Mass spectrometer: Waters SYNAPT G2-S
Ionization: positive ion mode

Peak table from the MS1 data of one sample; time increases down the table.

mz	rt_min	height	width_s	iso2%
277.047	4.47	2.9e3	4	-
372.238	4.47	2.4e3	6	-
239.059	4.47	1.7e3	5	-
227.070	4.47	9.9e2	5	-
165.091	4.47	9.9e2	6	-
223.095	4.47	9.8e2	5	-
439.163	4.47	9.3e2	4	-
199.075	4.47	9.0e2	5	-
188.107	4.47	8.6e2	6	-
339.018	4.47	6.7e2	6	-
147.010	4.47	6.1e2	4	-
267.121	4.47	5.4e2	10	-
411.135	4.47	5.1e2	4	-
181.064	4.47	4.8e2	5	-
337.025	4.47	4.5e2	7	-
119.086	4.47	4.3e2	4	-
152.062	4.47	4.1e2	5	-
364.139	4.49	2.2e3	6	-
265.143	4.49	1.3e3	6	-
236.111	4.49	1.0e3	5	-
396.110	4.49	1.0e3	4	-
458.202	4.49	1.0e3	4	-
299.129	4.49	8.4e2	5	-
322.126	4.49	8.2e2	5	-
173.084	4.49	8.1e2	5	-
434.123	4.49	5.2e2	5	-
263.165	4.49	4.3e2	7	-
390.121	4.51	1.8e3	5	-
163.039	4.51	1.1e3	4	-
395.077	4.51	1.1e3	4	-
304.115	4.51	9.5e2	4	-
197.061	4.51	8.7e2	8	-
123.044	4.51	8.2e2	6	-
195.101	4.52	6.2e2	5	-
334.166	4.52	5.1e2	8	-
247.133	4.52	4.4e2	20	-
345.189	4.54	4.3e2	9	-
353.065	4.56	1.6e3	6	-
232.181	4.58	1.7e3	6	-
276.170	4.58	7.0e2	6	-
